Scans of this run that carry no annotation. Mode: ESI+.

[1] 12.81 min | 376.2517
{[209.1241,0.092] [275.1684,0.033] [292.2014,0.144] [293.1801,0.088] [294.1943,0.023] [302.1852,0.141] [303.1807,0.055] [358.2560,0.028] [376.2573,1.000]}

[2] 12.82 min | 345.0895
{[253.0504,0.032] [281.0435,0.373] [282.0463,0.062] [284.0671,0.095] [287.0549,0.424] [288.0574,0.058] [300.0618,0.042] [311.0527,0.048] [312.0620,0.732] [313.0667,0.153] [315.0486,0.337] [316.0515,0.054] [329.0650,0.633] [330.0721,1.000] [331.0752,0.165]}

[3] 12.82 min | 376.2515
{[125.0763,0.122] [208.1526,0.105] [209.1290,0.491] [210.1100,0.131] [218.1270,0.088] [275.1732,0.178] [292.1983,0.805] [293.1923,0.727] [294.1843,0.152] [301.0780,0.151] [302.1843,1.000] [303.1966,0.223] [313.0654,0.084] [350.1073,0.079] [358.2792,0.119]}

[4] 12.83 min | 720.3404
{[345.0966,1.000] [346.1024,0.258] [347.0994,0.036] [376.2586,0.275] [377.2578,0.072]}

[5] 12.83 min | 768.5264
{[376.2573,1.000] [377.2600,0.267] [393.2863,0.716] [394.2895,0.132]}

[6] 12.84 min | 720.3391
{[345.0966,1.000] [346.0968,0.210] [376.2563,0.280] [377.2611,0.060]}

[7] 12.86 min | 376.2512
{[126.0515,0.050] [209.1282,0.300] [210.1286,0.062] [218.1220,0.044] [274.1885,0.059] [275.1742,0.114] [276.1775,0.046] [292.2015,0.608] [293.1868,0.582] [294.1884,0.110] [302.1838,1.000] [303.1841,0.210] [304.1880,0.039] [358.2431,0.171] [359.2587,0.058]}

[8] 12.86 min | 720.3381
{[345.0967,1.000] [346.1005,0.188] [347.0997,0.034] [376.2569,0.245] [377.2647,0.068]}

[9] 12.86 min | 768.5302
{[376.2592,1.000] [377.2617,0.224] [393.2851,0.822] [394.2846,0.191] [395.2783,0.035]}

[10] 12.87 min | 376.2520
{[126.0532,0.068] [208.1468,0.067] [209.1280,0.337] [210.1326,0.062] [218.1284,0.147] [219.1131,0.054] [275.1742,0.194] [292.2009,0.876] [293.1913,0.623] [294.1861,0.119] [302.1849,1.000] [303.1902,0.270] [358.2503,0.154] [359.2502,0.070]}

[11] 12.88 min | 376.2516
{[209.1297,0.350] [210.1281,0.055] [218.1253,0.101] [219.1154,0.050] [275.1705,0.164] [292.2008,0.697] [293.1886,0.661] [294.1892,0.122] [302.1852,1.000] [303.1829,0.231] [358.2564,0.107]}

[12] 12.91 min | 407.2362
{[81.0702,0.274] [93.0703,0.190] [95.0852,0.550] [107.0854,0.340] [109.1024,0.340] [119.0886,0.214] [121.1009,0.313] [123.1159,1.000] [133.1004,0.379] [135.1186,0.272] [137.1325,0.154] [145.1024,0.180] [147.1197,0.288] [149.1292,0.225] [151.1091,0.182] [159.1158,0.220] [161.1306,0.327] [171.1153,0.160] [173.1304,0.302] [187.1491,0.245] [201.1666,0.242] [225.1661,0.165] [267.2083,0.586] [275.2329,0.261] [285.2232,0.529] [286.2289,0.167] [303.2333,0.540] [305.2466,0.203]}

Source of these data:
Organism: Eremophila ramiflora
Mass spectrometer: micrOTOF-Q II
Sample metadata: setting: eremean; phylogenetic clade: h11; material: leaf extract
Title: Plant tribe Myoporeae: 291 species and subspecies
